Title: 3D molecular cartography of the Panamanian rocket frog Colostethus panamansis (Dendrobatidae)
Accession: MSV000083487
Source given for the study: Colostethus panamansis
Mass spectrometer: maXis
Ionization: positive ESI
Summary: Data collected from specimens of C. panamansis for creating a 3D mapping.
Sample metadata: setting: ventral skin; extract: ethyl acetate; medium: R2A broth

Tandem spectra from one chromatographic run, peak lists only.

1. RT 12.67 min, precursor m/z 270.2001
strong (>30%): 225.1586 168.1020
medium (5-30%): 226.1602 226.1429 224.1270 207.1496 169.0810 167.1154 152.1057 140.1060 126.0909 98.0605
weak (<5%): 208.1520 197.1245

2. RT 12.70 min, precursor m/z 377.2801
strong (>30%): 375.3222 335.1939 332.3295 321.1547 320.2001 306.2245 286.2514 264.1702 237.1196 217.0304 211.0920 178.9739 149.0312 134.9951

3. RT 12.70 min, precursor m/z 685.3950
strong (>30%): 683.4508 682.2927 682.2299 609.4028 608.3842 553.3328 552.3330 496.2720 377.3070 259.1352 225.0421 223.0655 179.0637 123.0424

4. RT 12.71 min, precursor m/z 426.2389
strong (>30%): 363.2727 362.2631 188.0339
medium (5-30%): 382.2378 335.2407 299.1693 298.1706 292.1465 223.0926 222.1157 206.1525 171.0158 155.0222 124.0364

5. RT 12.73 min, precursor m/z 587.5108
strong (>30%): 585.5317 223.0914
medium (5-30%): 585.4382 584.2798 489.3851 384.3102 365.2692 340.1990 293.1363 263.1189 177.1223 145.0912 114.0525 101.0719

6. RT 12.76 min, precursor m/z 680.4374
strong (>30%): 663.4564 607.3920 552.3315 551.3259 495.2652
medium (5-30%): 664.4768 650.9411 609.4031 608.3917 497.2704 496.2664 440.2031 439.2067 179.0680

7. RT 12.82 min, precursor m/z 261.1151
strong (>30%): 259.1472 203.1340 202.0453 197.1031 191.1192 185.0423 179.1390 179.1067 178.1336 162.1036 126.0429 123.0443 119.0887

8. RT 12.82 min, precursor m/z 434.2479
strong (>30%): 376.3176
medium (5-30%): 432.2486 385.7650 377.3242 377.2538 321.2958 199.1434 183.1031 177.0852 160.0664 149.0246 137.0677 121.0962 111.0390

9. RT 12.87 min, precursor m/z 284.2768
strong (>30%): 225.1584 168.1036
medium (5-30%): 268.9941 242.1039 238.1115 226.1746 226.1399 207.1479 179.1132 167.1169 145.0721 128.1098 117.1118 100.1062

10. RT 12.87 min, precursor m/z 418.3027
strong (>30%): 382.2910 381.2855 358.3103 336.2255
medium (5-30%): 416.3123 383.2942 361.2636 359.3134 294.0810 263.1284 211.0935 197.0719 178.0976 97.0656

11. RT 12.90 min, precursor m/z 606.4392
strong (>30%): 376.3247 327.2266
medium (5-30%): 604.4971 603.5349 603.4359 603.3875 602.5644 489.3771 377.3359 363.3057 328.2261 281.2886 252.1569 250.1851

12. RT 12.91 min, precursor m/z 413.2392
strong (>30%): 302.1436 301.1391
medium (5-30%): 411.1606 376.3197 337.1576 299.0603 221.1078 209.0725 200.1168 191.1055 189.0164 170.9993 170.1013 123.0286

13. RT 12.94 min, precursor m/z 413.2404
strong (>30%): 301.1402 189.0165
medium (5-30%): 302.1459 171.0072

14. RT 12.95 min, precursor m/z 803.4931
strong (>30%): 413.2655
medium (5-30%): 414.2683 301.1403

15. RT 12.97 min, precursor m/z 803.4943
strong (>30%): 413.2654
medium (5-30%): 414.2703 301.1394

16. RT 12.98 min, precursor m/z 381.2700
strong (>30%): 336.2246 291.1664 279.1657 234.1140
medium (5-30%): 337.2316 308.2310 293.1877 250.1440 225.1600 206.1126 180.1013 178.0880 126.0945 112.0751

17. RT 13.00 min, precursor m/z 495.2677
strong (>30%): 493.3561 493.3159 447.3553 442.7931 324.1477 323.1586 321.1836 317.1877 309.1310 307.1518 180.0166 162.0185 131.0026 102.0909

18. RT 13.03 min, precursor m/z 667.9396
strong (>30%): 665.4216 413.2712 407.3013 389.2403 279.1645 279.1183 269.2441 233.1750 204.1544 186.1334 175.1307 117.0924
medium (5-30%): 622.4254 339.1429

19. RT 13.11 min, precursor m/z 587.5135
strong (>30%): 585.5497 585.5056 585.4503 585.2918 584.5069 489.3902 459.4110 432.3551 359.2195 341.1511 255.1167 233.1301 165.0969 109.1005

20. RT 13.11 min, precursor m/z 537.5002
strong (>30%): 282.2812
medium (5-30%): 461.2672 299.3058 283.2790 281.2912
weak (<5%): 284.2866 254.2483

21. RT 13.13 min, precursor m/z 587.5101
strong (>30%): 585.4965 529.4254 322.1186
medium (5-30%): 487.4164 417.3737 299.1953 265.1413 195.0602 181.1248 152.0677 149.1332 139.1146 137.0646 120.9850

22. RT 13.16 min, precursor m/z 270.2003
strong (>30%): 225.1579 207.1475 168.1013
medium (5-30%): 226.1424 179.1175 169.0877 167.1172 140.1049 126.0917 98.0608

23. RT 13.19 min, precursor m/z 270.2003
strong (>30%): 225.1595 168.0999
medium (5-30%): 226.1446 207.1499 169.0851 167.1173 140.1070 126.0909 98.0605
weak (<5%): 224.1387

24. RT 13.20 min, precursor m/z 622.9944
strong (>30%): 558.0158 540.0056
medium (5-30%): 621.4808 620.4982 620.3935 567.2103 478.0032 475.9916 455.9875 413.9765 393.9736 376.3197 331.9546 153.0561

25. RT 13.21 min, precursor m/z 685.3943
strong (>30%): 682.2715 525.3112 496.2682 369.1904 360.0388 332.1212 277.1358 223.0618 221.0826 178.0474 149.0465 123.0467 119.0875 101.0752

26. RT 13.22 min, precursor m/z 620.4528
strong (>30%): 617.4604 559.5233 558.0216 540.0089 477.9843 455.9887 376.3202
medium (5-30%): 618.4608 560.5206 475.9976 415.9706 393.9628 377.3109 374.3054

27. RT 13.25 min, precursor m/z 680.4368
strong (>30%): 663.4527 607.3892 552.3313 551.3297 496.2664 495.2654
medium (5-30%): 677.4154 664.4579 642.4697 608.3921 553.3397 497.2655 440.2035 439.1989

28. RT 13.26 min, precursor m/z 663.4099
strong (>30%): 607.3916 551.3257 496.2743 495.2655
medium (5-30%): 661.4931 608.3858 553.3361 552.3293 497.2739 440.2046 439.2061 383.1378 231.0347 149.0929

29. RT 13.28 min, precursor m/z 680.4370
strong (>30%): 663.4534 608.3922 607.3910 551.3288 495.2651
medium (5-30%): 664.4568 642.4719 609.3957 553.3337 552.3304 497.2705 496.2676 440.2017 439.2026

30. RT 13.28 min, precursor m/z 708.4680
strong (>30%): 663.4557 608.3918 607.3902 552.3306 551.3281 495.2667
medium (5-30%): 665.4673 664.4516 609.3912 553.3348 497.2735 496.2641 439.2037 339.1838
